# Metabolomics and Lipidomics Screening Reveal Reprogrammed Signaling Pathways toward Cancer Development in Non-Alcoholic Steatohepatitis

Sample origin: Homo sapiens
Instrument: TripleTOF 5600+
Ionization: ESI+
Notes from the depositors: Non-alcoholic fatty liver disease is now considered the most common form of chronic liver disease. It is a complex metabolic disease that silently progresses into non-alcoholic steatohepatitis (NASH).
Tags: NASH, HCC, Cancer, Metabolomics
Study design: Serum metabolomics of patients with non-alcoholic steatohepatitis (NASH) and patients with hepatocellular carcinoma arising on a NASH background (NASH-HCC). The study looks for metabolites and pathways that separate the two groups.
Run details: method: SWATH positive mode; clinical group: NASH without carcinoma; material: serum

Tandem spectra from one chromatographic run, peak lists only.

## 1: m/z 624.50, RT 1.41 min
216.9225 / 100%
256.8204 / 83%
254.8234 / 62%
191.0411 / 52%
226.9520 / 44%
203.0530 / 40%
206.8925 / 39%
382.7657 / 37%
258.8171 / 35%
218.9197 / 34%
392.7975 / 33%
198.8618 / 31%
266.8487 / 31%
432.6943 / 29%
264.8535 / 29%
430.6974 / 28%
390.7962 / 28%
440.7229 / 27%
384.7662 / 26%
372.7358 / 25%
508.7136 / 25%
232.8965 / 25%

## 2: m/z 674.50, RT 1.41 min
216.9243 / 100%
203.0539 / 69%
226.9530 / 49%
191.0420 / 48%
256.8223 / 46%
254.8253 / 39%
218.9212 / 32%
206.8955 / 30%
392.7975 / 28%
490.6574 / 27%
382.7701 / 26%
264.8549 / 26%
402.8306 / 26%
232.8986 / 25%
258.8196 / 25%
266.8528 / 24%
390.8014 / 24%
400.8307 / 24%
430.7023 / 23%
488.6592 / 22%
410.8557 / 22%
518.7404 / 22%

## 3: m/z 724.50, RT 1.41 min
216.9246 / 100%
203.0541 / 79%
226.9527 / 50%
191.0419 / 36%
704.6435 / 30%
712.6758 / 30%
392.7976 / 28%
576.7021 / 26%
219.0289 / 26%
256.8223 / 25%
218.9214 / 25%
232.8989 / 24%
714.6774 / 24%
702.6497 / 24%
400.8304 / 24%
390.8019 / 23%
402.8263 / 23%
382.7681 / 23%
586.7344 / 22%
722.7053 / 21%
520.7429 / 21%
578.7011 / 20%

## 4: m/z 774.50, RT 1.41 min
203.0542 / 100%
216.9232 / 72%
226.9527 / 48%
760.6070 / 33%
770.6379 / 33%
762.6061 / 31%
772.6306 / 31%
392.7972 / 31%
606.5710 / 30%
752.5723 / 29%
191.0411 / 28%
666.5289 / 28%
490.6525 / 27%
754.5708 / 26%
764.5997 / 26%
758.5875 / 26%
644.6894 / 24%
430.6985 / 24%
256.8204 / 24%
766.5804 / 24%
636.6559 / 23%
576.6947 / 23%

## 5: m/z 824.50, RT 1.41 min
216.9235 / 100%
203.0531 / 93%
810.5305 / 70%
808.5316 / 61%
782.4396 / 59%
822.5535 / 57%
820.5682 / 56%
818.5673 / 56%
226.9521 / 56%
802.5010 / 55%
804.4944 / 55%
816.5229 / 54%
812.5312 / 52%
800.4995 / 48%
191.0413 / 47%
702.6417 / 45%
780.4506 / 44%
566.6697 / 42%
814.5184 / 40%
383.1155 / 39%
762.6077 / 39%
508.7131 / 37%

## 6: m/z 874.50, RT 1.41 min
203.0530 / 100%
216.9229 / 61%
802.4974 / 53%
820.5488 / 44%
812.5186 / 42%
782.4431 / 42%
226.9522 / 41%
684.5866 / 40%
800.5056 / 40%
808.5242 / 40%
383.1179 / 39%
694.6136 / 38%
858.6241 / 37%
804.4896 / 35%
692.6112 / 34%
810.5358 / 34%
780.4528 / 32%
798.4942 / 32%
792.4644 / 32%
790.4677 / 32%
191.0402 / 30%
814.5097 / 30%

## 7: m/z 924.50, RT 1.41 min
203.0532 / 100%
800.5001 / 66%
792.4727 / 52%
802.4998 / 48%
216.9243 / 48%
782.4389 / 46%
383.1166 / 45%
796.4423 / 44%
794.4658 / 43%
790.4653 / 41%
798.4856 / 41%
804.4962 / 40%
814.5132 / 40%
784.4396 / 39%
226.9530 / 39%
904.5704 / 38%
812.5230 / 37%
806.5096 / 36%
914.5770 / 33%
780.4470 / 32%
920.6143 / 31%
810.5395 / 31%

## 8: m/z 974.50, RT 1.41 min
964.5350 / 100%
782.4415 / 97%
780.4434 / 91%
784.4398 / 83%
966.5543 / 82%
956.5333 / 80%
968.5587 / 80%
958.5292 / 79%
792.4692 / 73%
954.5320 / 70%
794.4647 / 68%
216.9239 / 67%
790.4728 / 66%
802.4975 / 65%
800.5007 / 64%
788.4616 / 62%
786.4461 / 61%
962.5289 / 60%
972.5327 / 60%
820.5516 / 59%
796.4620 / 58%
804.4828 / 57%

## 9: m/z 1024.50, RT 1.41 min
1006.4689 / 100%
1004.4745 / 87%
1012.4991 / 86%
1016.4899 / 86%
1014.4946 / 85%
784.4449 / 78%
780.4510 / 71%
782.4465 / 70%
1020.4766 / 68%
810.5355 / 62%
1002.4441 / 60%
1018.4713 / 56%
1008.4656 / 55%
1022.5256 / 53%
790.4784 / 51%
820.5640 / 49%
216.9258 / 47%
786.4426 / 46%
792.4810 / 46%
814.5016 / 45%
794.4586 / 41%
812.5356 / 41%

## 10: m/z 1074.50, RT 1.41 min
1072.4357 / 100%
1062.4185 / 99%
1064.4255 / 96%
1066.4041 / 93%
1052.3888 / 87%
810.5253 / 87%
1054.4093 / 84%
1070.4325 / 83%
1060.4072 / 77%
1068.4076 / 76%
808.5121 / 76%
812.5187 / 76%
802.4944 / 74%
804.4894 / 68%
800.5001 / 61%
792.4707 / 60%
203.0529 / 57%
806.4707 / 56%
1056.3950 / 55%
780.4396 / 54%
1067.4841 / 51%
782.4318 / 51%

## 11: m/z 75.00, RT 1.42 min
59.0590 / 100%
61.0386 / 17%
60.0606 / 12%

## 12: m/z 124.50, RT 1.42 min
58.0640 / 100%
118.0860 / 94%
59.0713 / 49%
80.9471 / 35%
104.1064 / 33%
60.0799 / 32%
84.0440 / 15%
82.9441 / 10%
119.0885 / 9%
96.0772 / 8%
56.0483 / 7%
83.0205 / 6%
70.0646 / 5%
90.9761 / 5%
64.0148 / 4%

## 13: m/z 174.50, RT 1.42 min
118.0864 / 100%
80.9477 / 75%
70.0656 / 48%
82.9448 / 34%
90.9770 / 32%
130.0890 / 18%
160.0964 / 17%
84.0804 / 17%
59.0628 / 16%
110.0720 / 15%
116.0706 / 14%
143.1174 / 13%
85.0285 / 10%
162.1135 / 9%
158.0941 / 8%
145.0493 / 8%
60.0560 / 8%
151.0487 / 8%
58.0653 / 8%
127.0401 / 7%
152.0327 / 6%
82.0540 / 6%

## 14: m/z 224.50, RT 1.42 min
203.0506 / 100%
80.9468 / 71%
204.0553 / 39%
90.9756 / 29%
82.9439 / 26%
191.0387 / 18%
104.9906 / 12%
205.0564 / 11%
96.9207 / 10%
158.9633 / 9%
134.0183 / 6%
219.0227 / 6%
120.0019 / 6%
214.0038 / 5%
160.0964 / 5%
98.9172 / 5%

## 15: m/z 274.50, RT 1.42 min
80.9469 / 100%
203.0530 / 77%
82.9443 / 29%
104.9919 / 19%
221.0202 / 15%
90.9759 / 14%
225.0358 / 14%
204.0570 / 14%
216.9242 / 13%
165.0150 / 12%
206.8953 / 9%
149.0236 / 9%
135.0050 / 9%
96.9209 / 9%
208.8929 / 8%
138.9071 / 7%
191.0410 / 7%
214.0061 / 6%
140.0697 / 6%
218.9210 / 6%
196.8666 / 5%
198.8640 / 5%

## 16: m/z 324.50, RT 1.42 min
203.0525 / 100%
80.9474 / 68%
216.9225 / 41%
191.0407 / 28%
82.9447 / 26%
206.8948 / 18%
90.9768 / 18%
134.0188 / 17%
218.9201 / 17%
138.9070 / 14%
280.0929 / 13%
208.8920 / 13%
196.8653 / 12%
140.0691 / 12%
198.8622 / 11%
96.9215 / 11%
204.0566 / 10%
140.9033 / 9%
301.1397 / 9%
158.9632 / 8%
256.8210 / 8%
150.0131 / 7%

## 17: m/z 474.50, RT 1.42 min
216.9243 / 100%
256.8221 / 45%
218.9216 / 39%
191.0415 / 37%
206.8954 / 36%
226.9527 / 33%
254.8255 / 28%
80.9479 / 28%
198.8631 / 28%
208.8929 / 27%
196.8662 / 26%
314.7824 / 19%
258.8191 / 19%
203.0531 / 16%
232.8969 / 16%
266.8506 / 15%
280.0938 / 15%
158.9648 / 15%
312.7848 / 13%
467.1053 / 13%
316.7794 / 13%
82.9447 / 13%

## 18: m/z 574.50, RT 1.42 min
216.9232 / 100%
256.8213 / 61%
254.8237 / 50%
206.8943 / 46%
191.0405 / 45%
218.9207 / 35%
258.8191 / 34%
392.7972 / 32%
198.8627 / 30%
266.8488 / 30%
208.8923 / 29%
264.8530 / 29%
226.9515 / 27%
390.7998 / 26%
382.7673 / 25%
203.0529 / 25%
196.8659 / 24%
372.7393 / 22%
402.8235 / 20%
450.7536 / 19%
374.7339 / 19%
232.8977 / 18%

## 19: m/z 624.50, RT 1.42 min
216.9230 / 100%
256.8218 / 76%
203.0527 / 61%
191.0410 / 57%
254.8243 / 53%
206.8950 / 41%
258.8183 / 39%
226.9507 / 39%
382.7678 / 31%
198.8625 / 30%
218.9200 / 30%
432.6945 / 28%
264.8535 / 28%
392.7968 / 28%
430.6972 / 28%
384.7633 / 27%
208.8916 / 27%
372.7401 / 25%
266.8505 / 25%
440.7270 / 24%
196.8663 / 23%
498.6828 / 23%

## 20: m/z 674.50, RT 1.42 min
216.9236 / 100%
203.0534 / 67%
226.9526 / 53%
191.0414 / 53%
256.8225 / 51%
254.8253 / 40%
218.9213 / 36%
206.8963 / 28%
488.6552 / 28%
258.8183 / 27%
400.8295 / 27%
232.8975 / 27%
392.7974 / 26%
402.8277 / 26%
490.6556 / 26%
382.7682 / 25%
280.0949 / 25%
264.8540 / 24%
498.6835 / 24%
390.8009 / 24%
430.6986 / 23%
266.8500 / 22%

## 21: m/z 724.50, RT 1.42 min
216.9232 / 100%
203.0538 / 81%
226.9528 / 50%
191.0405 / 41%
392.7968 / 30%
704.6474 / 27%
256.8194 / 27%
712.6718 / 26%
219.0279 / 26%
232.8995 / 26%
714.6741 / 26%
586.7314 / 25%
702.6398 / 25%
382.7697 / 25%
254.8230 / 24%
402.8242 / 24%
280.0925 / 24%
400.8297 / 23%
218.9199 / 23%
710.6627 / 22%
518.7397 / 22%
206.8942 / 22%

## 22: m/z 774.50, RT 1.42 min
203.0522 / 100%
216.9224 / 76%
772.6271 / 53%
762.5995 / 53%
226.9509 / 49%
606.5695 / 47%
752.5718 / 44%
191.0395 / 42%
664.5264 / 39%
768.5963 / 39%
770.6399 / 39%
430.6959 / 39%
608.5628 / 38%
760.5993 / 38%
432.6928 / 36%
256.8204 / 33%
490.6508 / 33%
548.6112 / 33%
392.7952 / 33%
662.5286 / 32%
644.6884 / 32%
764.5972 / 30%

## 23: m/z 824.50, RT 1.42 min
203.0530 / 100%
216.9230 / 62%
812.5306 / 57%
820.5590 / 53%
802.5049 / 49%
818.5631 / 44%
804.4930 / 42%
808.5341 / 42%
780.4464 / 39%
782.4387 / 39%
226.9527 / 36%
806.5002 / 35%
816.5093 / 34%
814.5046 / 33%
800.5081 / 33%
822.5564 / 33%
810.5285 / 33%
191.0403 / 31%
383.1156 / 29%
784.4337 / 29%
568.6705 / 27%
219.0270 / 26%

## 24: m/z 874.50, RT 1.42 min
203.0531 / 100%
216.9229 / 62%
383.1170 / 49%
800.4995 / 49%
692.6173 / 47%
780.4489 / 46%
812.5231 / 43%
226.9522 / 42%
784.4429 / 41%
684.5809 / 41%
782.4407 / 41%
810.5391 / 40%
191.0409 / 39%
792.4783 / 39%
804.4956 / 36%
790.4691 / 36%
816.4836 / 35%
694.6102 / 35%
696.6066 / 34%
808.5290 / 34%
806.4762 / 33%
794.4720 / 33%

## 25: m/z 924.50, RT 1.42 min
203.0538 / 100%
802.5004 / 100%
810.5366 / 82%
800.5050 / 80%
792.4694 / 79%
798.4982 / 76%
812.5251 / 73%
216.9238 / 73%
908.5978 / 69%
784.4402 / 69%
796.4410 / 67%
782.4486 / 67%
790.4694 / 66%
906.5961 / 63%
910.5807 / 63%
786.4342 / 63%
780.4497 / 62%
912.5563 / 60%
806.4777 / 60%
914.5867 / 58%
916.5917 / 57%
804.4854 / 57%

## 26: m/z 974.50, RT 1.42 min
782.4423 / 100%
780.4471 / 90%
784.4362 / 81%
958.5339 / 78%
794.4568 / 76%
956.5302 / 73%
796.4380 / 70%
790.4800 / 69%
954.5269 / 67%
966.5578 / 62%
964.5419 / 61%
786.4417 / 61%
203.0534 / 60%
216.9239 / 59%
788.4636 / 56%
802.4983 / 55%
804.4764 / 52%
792.4717 / 52%
226.9519 / 49%
800.4969 / 48%
968.5314 / 47%
960.5288 / 45%

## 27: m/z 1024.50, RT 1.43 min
782.4410 / 100%
1016.4721 / 98%
1014.4834 / 96%
780.4396 / 91%
1022.4909 / 88%
1006.4600 / 83%
784.4375 / 79%
1024.5052 / 78%
1002.4309 / 74%
1004.4655 / 72%
1008.4426 / 72%
1018.4785 / 70%
794.4592 / 69%
203.0528 / 66%
1020.4722 / 65%
1012.4778 / 63%
1010.4376 / 62%
216.9217 / 60%
786.4306 / 59%
890.5385 / 57%
788.4573 / 56%
792.4717 / 56%

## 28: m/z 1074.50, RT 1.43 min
1072.4451 / 100%
1070.4420 / 92%
1064.4188 / 88%
1062.4304 / 85%
1056.3790 / 84%
1058.3978 / 83%
1066.4137 / 80%
1060.4169 / 79%
1068.4146 / 73%
1052.4049 / 72%
780.4376 / 68%
792.4688 / 67%
798.4734 / 64%
802.4955 / 64%
790.4711 / 60%
784.4413 / 58%
203.0533 / 57%
1054.3992 / 55%
810.5347 / 55%
782.4409 / 55%
804.4754 / 54%
800.5038 / 51%

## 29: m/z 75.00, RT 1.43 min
59.0589 / 100%
61.0382 / 28%
60.0583 / 11%

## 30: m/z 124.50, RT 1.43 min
118.0849 / 100%
58.0642 / 85%
59.0712 / 42%
104.1059 / 33%
80.9471 / 31%
60.0798 / 22%
84.0431 / 14%
119.0883 / 12%
82.9441 / 10%
96.0772 / 7%
90.9750 / 7%
56.0480 / 5%
70.0647 / 5%
83.0211 / 5%
64.0149 / 5%

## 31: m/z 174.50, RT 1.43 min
118.0872 / 100%
80.9484 / 65%
70.0656 / 50%
162.1134 / 44%
84.0811 / 24%
130.0898 / 22%
90.9770 / 22%
82.9453 / 20%
85.0292 / 20%
143.1191 / 17%
110.0721 / 14%
59.0639 / 14%
160.0974 / 14%
116.0713 / 13%
58.0654 / 12%
103.0395 / 10%
145.0507 / 10%
163.0614 / 7%
151.0499 / 7%
119.0898 / 7%
60.0811 / 6%
60.0563 / 5%

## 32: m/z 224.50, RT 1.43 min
203.0519 / 100%
80.9477 / 61%
204.0566 / 36%
90.9765 / 27%
82.9449 / 25%
191.0413 / 18%
104.9932 / 10%
205.0577 / 9%
96.9220 / 8%
158.9635 / 7%
134.0182 / 6%
160.0953 / 6%
120.0027 / 5%
104.1083 / 4%

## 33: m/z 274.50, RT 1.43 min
80.9476 / 100%
203.0517 / 72%
82.9449 / 28%
204.0554 / 16%
104.9928 / 16%
221.0177 / 14%
225.0335 / 14%
90.9769 / 14%
216.9218 / 13%
165.0116 / 13%
206.8932 / 10%
135.0019 / 9%
96.9218 / 8%
138.9055 / 8%
191.0401 / 7%
149.0227 / 7%
214.0060 / 7%
208.8909 / 7%
140.0683 / 6%
198.8616 / 6%
134.0188 / 5%
140.9033 / 5%

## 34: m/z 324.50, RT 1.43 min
203.0528 / 100%
80.9470 / 67%
216.9224 / 36%
191.0405 / 32%
82.9443 / 25%
206.8937 / 18%
204.0557 / 17%
90.9759 / 16%
134.0189 / 15%
218.9195 / 15%
138.9073 / 13%
208.8910 / 12%
280.0924 / 11%
96.9213 / 11%
140.0690 / 10%
198.8618 / 10%
140.9035 / 10%
196.8650 / 10%
301.1404 / 9%
158.9638 / 9%
172.9801 / 8%
256.8190 / 8%

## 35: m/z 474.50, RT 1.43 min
216.9243 / 100%
256.8220 / 47%
191.0415 / 37%
218.9227 / 36%
254.8257 / 34%
206.8959 / 32%
198.8635 / 32%
226.9532 / 32%
80.9480 / 31%
196.8670 / 29%
208.8929 / 27%
314.7830 / 21%
258.8192 / 19%
232.8989 / 18%
203.0544 / 15%
467.1030 / 15%
158.9650 / 14%
266.8506 / 14%
82.9451 / 14%
134.0197 / 13%
280.0942 / 13%
264.8549 / 13%

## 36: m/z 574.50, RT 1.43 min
216.9227 / 100%
256.8203 / 73%
206.8941 / 53%
191.0410 / 51%
254.8234 / 50%
203.0517 / 40%
258.8181 / 40%
382.7656 / 37%
392.7946 / 37%
226.9523 / 36%
218.9206 / 35%
208.8915 / 35%
198.8621 / 35%
196.8653 / 33%
264.8522 / 32%
390.7979 / 30%
266.8484 / 30%
374.7352 / 27%
372.7365 / 26%
384.7626 / 24%
400.8268 / 24%
402.8242 / 23%

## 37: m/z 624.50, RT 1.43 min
216.9227 / 100%
256.8212 / 76%
254.8235 / 61%
203.0528 / 59%
191.0410 / 55%
258.8176 / 41%
226.9512 / 40%
206.8945 / 39%
218.9197 / 35%
382.7668 / 34%
430.6931 / 32%
392.7968 / 32%
432.6943 / 31%
266.8508 / 30%
264.8526 / 29%
196.8648 / 29%
490.6510 / 29%
198.8620 / 28%
372.7385 / 27%
440.7245 / 26%
280.0912 / 25%
208.8916 / 25%

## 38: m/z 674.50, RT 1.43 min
216.9233 / 100%
203.0532 / 89%
256.8214 / 60%
191.0412 / 59%
254.8244 / 51%
226.9514 / 48%
218.9203 / 34%
490.6519 / 33%
206.8950 / 33%
258.8177 / 33%
402.8266 / 32%
372.7407 / 29%
382.7673 / 29%
390.8006 / 28%
488.6574 / 28%
392.7977 / 28%
280.0919 / 27%
430.6979 / 27%
266.8521 / 27%
498.6827 / 26%
400.8281 / 26%
264.8529 / 25%

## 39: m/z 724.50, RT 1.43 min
203.0520 / 100%
216.9216 / 77%
191.0392 / 41%
226.9504 / 38%
392.7927 / 29%
218.9191 / 28%
256.8190 / 27%
576.7011 / 24%
714.6626 / 24%
280.0905 / 23%
548.6052 / 23%
383.1140 / 22%
206.8922 / 22%
430.6927 / 22%
219.0266 / 21%
584.7139 / 21%
382.7642 / 21%
232.8957 / 21%
390.7979 / 21%
402.8241 / 21%
704.6339 / 21%
432.6915 / 19%

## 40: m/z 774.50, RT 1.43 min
203.0522 / 100%
216.9218 / 66%
191.0401 / 39%
226.9503 / 38%
490.6522 / 36%
432.6929 / 36%
666.5203 / 35%
762.6004 / 35%
772.6279 / 35%
430.6920 / 35%
770.6271 / 34%
606.5668 / 33%
664.5190 / 32%
604.5685 / 32%
488.6517 / 32%
760.6000 / 31%
608.5618 / 31%
256.8196 / 30%
548.6108 / 30%
546.6080 / 30%
392.7955 / 27%
724.4843 / 27%

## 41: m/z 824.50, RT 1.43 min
203.0525 / 100%
216.9225 / 50%
810.5271 / 46%
812.5233 / 40%
808.5303 / 37%
226.9508 / 34%
780.4434 / 32%
816.5200 / 32%
802.4977 / 31%
782.4384 / 30%
800.4897 / 30%
383.1149 / 29%
820.5599 / 28%
806.4929 / 28%
191.0398 / 27%
814.5170 / 27%
784.4356 / 26%
664.5285 / 25%
822.5460 / 24%
804.4981 / 23%
752.5701 / 23%
644.6783 / 23%

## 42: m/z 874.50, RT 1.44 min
203.0524 / 100%
216.9233 / 49%
798.5007 / 48%
782.4446 / 48%
800.5052 / 46%
226.9519 / 44%
802.4999 / 44%
191.0411 / 40%
383.1156 / 39%
692.6154 / 38%
780.4444 / 36%
784.4431 / 36%
810.5226 / 33%
794.4608 / 33%
812.5195 / 32%
804.4934 / 32%
792.4709 / 31%
790.4689 / 31%
686.5704 / 30%
684.5819 / 30%
694.6101 / 28%
796.4439 / 28%

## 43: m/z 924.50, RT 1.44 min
203.0530 / 100%
906.5750 / 95%
798.4633 / 94%
810.5245 / 90%
802.5024 / 80%
796.4448 / 75%
782.4432 / 74%
784.4414 / 70%
794.4540 / 69%
908.5985 / 69%
916.6057 / 69%
792.4756 / 66%
800.5030 / 65%
788.4654 / 63%
786.4466 / 57%
216.9231 / 57%
806.4769 / 56%
814.5093 / 56%
812.5196 / 56%
790.4724 / 55%
904.5512 / 53%
780.4444 / 50%

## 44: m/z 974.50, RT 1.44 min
782.4414 / 100%
780.4445 / 80%
784.4346 / 79%
958.5190 / 67%
954.5341 / 65%
790.4692 / 64%
956.5173 / 61%
786.4374 / 60%
792.4688 / 55%
962.5155 / 52%
203.0519 / 51%
216.9216 / 49%
964.5643 / 49%
802.4899 / 49%
952.5176 / 48%
828.5744 / 48%
796.4303 / 48%
966.5571 / 47%
960.5095 / 46%
794.4619 / 43%
778.4451 / 43%
788.4524 / 40%

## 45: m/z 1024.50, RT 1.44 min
782.4401 / 100%
780.4442 / 95%
1014.4802 / 94%
784.4362 / 90%
203.0509 / 77%
786.4290 / 73%
1022.5112 / 70%
1008.4800 / 64%
1016.4895 / 57%
802.4600 / 56%
1002.4493 / 56%
794.4451 / 54%
216.9221 / 53%
792.4618 / 52%
788.4641 / 52%
1006.4564 / 52%
1004.4620 / 51%
798.4184 / 51%
778.4400 / 49%
191.0398 / 49%
1012.4940 / 48%
810.5306 / 45%

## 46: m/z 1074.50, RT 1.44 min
1070.4238 / 100%
1056.3931 / 95%
1068.4010 / 92%
203.0511 / 87%
1072.4338 / 85%
812.5222 / 81%
1060.4191 / 78%
1052.4098 / 75%
1062.4164 / 73%
790.4679 / 72%
1064.4082 / 71%
782.4357 / 69%
800.5002 / 68%
780.4435 / 66%
792.4683 / 62%
802.4975 / 59%
1058.3711 / 58%
784.4338 / 57%
796.4473 / 57%
1066.4011 / 56%
786.4274 / 50%
1051.4648 / 50%

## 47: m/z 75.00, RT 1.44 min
59.0586 / 100%
61.0382 / 31%
60.0617 / 13%

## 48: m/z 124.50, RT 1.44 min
118.0861 / 100%
58.0650 / 90%
59.0722 / 50%
104.1071 / 38%
60.0803 / 31%
80.9476 / 30%
84.0443 / 16%
119.0898 / 12%
82.9447 / 9%
96.0782 / 7%
90.9774 / 7%
105.1095 / 7%
117.0677 / 7%
56.0502 / 6%
83.0216 / 5%
64.0154 / 5%
61.0407 / 4%

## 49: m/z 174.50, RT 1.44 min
118.0852 / 100%
162.1121 / 89%
80.9465 / 55%
70.0643 / 45%
84.0797 / 27%
103.0374 / 22%
85.0269 / 22%
130.0879 / 21%
82.9436 / 20%
59.0684 / 19%
60.0795 / 18%
143.1170 / 17%
90.9748 / 16%
116.0688 / 13%
160.0962 / 13%
58.0645 / 12%
110.0693 / 10%
145.0491 / 9%
163.1157 / 8%
163.0583 / 7%
127.0374 / 7%
119.0875 / 6%

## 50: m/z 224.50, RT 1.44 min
203.0516 / 100%
80.9462 / 57%
204.0567 / 31%
90.9752 / 26%
82.9430 / 21%
191.0396 / 19%
104.9906 / 10%
205.0567 / 9%
158.9626 / 8%
96.9206 / 7%
134.0176 / 7%
160.0962 / 6%
214.0082 / 5%
120.0018 / 5%

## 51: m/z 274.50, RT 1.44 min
80.9460 / 100%
203.0502 / 87%
82.9434 / 32%
104.9900 / 18%
225.0327 / 17%
165.0119 / 17%
204.0544 / 17%
216.9200 / 14%
221.0164 / 14%
90.9746 / 14%
135.0010 / 12%
149.0215 / 10%
206.8910 / 10%
191.0388 / 8%
138.9045 / 8%
96.9192 / 8%
214.0042 / 8%
198.8615 / 7%
208.8889 / 7%
158.9613 / 6%
150.0134 / 6%
140.9015 / 5%

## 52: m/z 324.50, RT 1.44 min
203.0510 / 100%
80.9462 / 64%
216.9215 / 37%
191.0395 / 27%
82.9436 / 23%
206.8911 / 17%
204.0535 / 15%
90.9748 / 15%
134.0177 / 14%
138.9045 / 13%
218.9185 / 13%
208.8903 / 12%
280.0908 / 12%
158.9630 / 11%
140.0674 / 10%
198.8608 / 10%
301.1402 / 10%
196.8639 / 9%
140.9023 / 9%
96.9201 / 9%
172.9785 / 7%
221.0184 / 7%

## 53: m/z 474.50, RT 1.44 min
216.9227 / 100%
256.8210 / 50%
191.0398 / 45%
218.9199 / 40%
206.8936 / 40%
226.9522 / 37%
196.8647 / 34%
254.8243 / 34%
80.9462 / 32%
198.8619 / 31%
208.8906 / 30%
203.0535 / 30%
314.7802 / 27%
258.8173 / 24%
280.0918 / 20%
316.7787 / 19%
467.1024 / 19%
232.8970 / 18%
266.8489 / 16%
134.0184 / 14%
158.9635 / 14%
264.8524 / 14%

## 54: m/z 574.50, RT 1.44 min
216.9224 / 100%
256.8206 / 68%
191.0404 / 59%
254.8250 / 53%
206.8945 / 46%
258.8170 / 37%
198.8627 / 36%
196.8656 / 34%
382.7671 / 33%
392.7942 / 32%
208.8902 / 31%
218.9193 / 31%
226.9525 / 30%
264.8526 / 30%
203.0529 / 29%
372.7391 / 29%
280.0925 / 27%
266.8498 / 26%
374.7346 / 26%
390.7988 / 24%
384.7637 / 20%
440.7246 / 20%

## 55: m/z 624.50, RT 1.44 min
216.9221 / 100%
256.8203 / 95%
254.8233 / 78%
191.0400 / 68%
258.8167 / 52%
203.0520 / 50%
206.8932 / 43%
226.9513 / 42%
430.6971 / 39%
382.7673 / 38%
198.8610 / 37%
196.8652 / 37%
218.9196 / 35%
372.7350 / 34%
392.7962 / 33%
432.6944 / 33%
374.7350 / 32%
266.8494 / 31%
280.0894 / 31%
490.6527 / 29%
390.7981 / 29%
440.7222 / 27%

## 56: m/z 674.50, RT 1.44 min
216.9217 / 100%
203.0520 / 91%
191.0401 / 75%
256.8194 / 68%
254.8223 / 49%
226.9507 / 49%
488.6547 / 39%
206.8927 / 38%
218.9192 / 35%
392.7908 / 35%
400.8250 / 34%
430.6919 / 33%
374.7354 / 33%
264.8525 / 31%
232.8965 / 31%
372.7364 / 31%
258.8163 / 30%
280.0908 / 27%
402.8188 / 25%
556.6392 / 25%
500.6748 / 25%
382.7649 / 24%

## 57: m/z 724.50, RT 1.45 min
203.0520 / 100%
216.9223 / 57%
226.9511 / 30%
191.0401 / 30%
219.0257 / 23%
702.6439 / 22%
383.1168 / 21%
256.8204 / 20%
704.6459 / 19%
392.7947 / 19%
254.8215 / 19%
400.8274 / 19%
712.6674 / 19%
280.0911 / 18%
722.7086 / 17%
218.9200 / 17%
390.8000 / 16%
402.8208 / 16%
432.6905 / 16%
558.6365 / 16%
548.6132 / 16%
382.7665 / 15%

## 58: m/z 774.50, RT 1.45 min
203.0525 / 100%
216.9220 / 59%
191.0399 / 39%
606.5693 / 37%
666.5259 / 35%
760.5880 / 34%
664.5303 / 34%
226.9518 / 32%
432.6919 / 32%
762.6018 / 31%
490.6528 / 31%
430.6971 / 31%
770.6323 / 30%
548.6077 / 30%
608.5635 / 28%
488.6538 / 27%
772.6281 / 26%
722.4844 / 25%
604.5704 / 25%
724.4797 / 25%
392.7928 / 24%
546.6121 / 24%

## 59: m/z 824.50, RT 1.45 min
203.0530 / 100%
216.9232 / 41%
806.4780 / 37%
808.5298 / 34%
782.4420 / 34%
383.1148 / 32%
810.5262 / 32%
780.4427 / 31%
800.4983 / 30%
804.4896 / 29%
812.5131 / 28%
820.5576 / 28%
664.5275 / 28%
784.4409 / 28%
191.0402 / 26%
822.5543 / 25%
802.5004 / 25%
226.9518 / 24%
818.5694 / 24%
666.5226 / 23%
219.0267 / 20%
548.6114 / 20%

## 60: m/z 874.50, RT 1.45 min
203.0515 / 100%
782.4391 / 52%
216.9218 / 40%
784.4313 / 40%
798.4596 / 39%
780.4477 / 39%
800.5012 / 38%
383.1140 / 36%
802.5016 / 34%
810.5287 / 33%
191.0391 / 32%
816.5173 / 29%
812.5327 / 29%
684.5844 / 28%
226.9504 / 28%
856.5950 / 28%
796.4609 / 27%
808.5278 / 27%
863.5934 / 25%
806.4940 / 25%
790.4703 / 24%
855.5306 / 24%

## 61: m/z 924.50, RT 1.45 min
203.0514 / 100%
798.4600 / 51%
802.4958 / 48%
792.4691 / 46%
383.1134 / 44%
782.4392 / 44%
810.5194 / 44%
812.5266 / 43%
790.4704 / 40%
906.5929 / 38%
786.4335 / 38%
794.4529 / 38%
784.4377 / 37%
788.4622 / 36%
216.9217 / 35%
800.5037 / 34%
804.4608 / 34%
806.4713 / 33%
902.5471 / 32%
780.4431 / 32%
796.4498 / 32%
910.5759 / 32%

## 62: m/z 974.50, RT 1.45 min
782.4421 / 100%
780.4389 / 95%
203.0510 / 94%
784.4435 / 86%
798.4357 / 73%
800.4565 / 69%
794.4445 / 68%
954.5228 / 68%
790.4705 / 65%
796.4212 / 58%
966.5497 / 58%
792.4689 / 56%
786.4393 / 54%
778.4511 / 53%
788.4498 / 53%
956.5202 / 53%
383.1166 / 52%
804.4723 / 49%
964.5462 / 45%
216.9211 / 45%
191.0396 / 44%
958.5250 / 41%

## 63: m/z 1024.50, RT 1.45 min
203.0533 / 100%
782.4435 / 80%
784.4426 / 69%
780.4477 / 68%
1006.4564 / 55%
1024.5015 / 54%
786.4413 / 49%
1004.4545 / 48%
1014.4949 / 44%
792.4691 / 43%
890.5438 / 42%
798.4285 / 41%
788.4507 / 41%
1008.4439 / 40%
796.4306 / 40%
778.4453 / 39%
1018.4818 / 39%
790.4722 / 38%
1022.4819 / 38%
1002.4672 / 38%
1010.4533 / 37%
1020.4807 / 36%
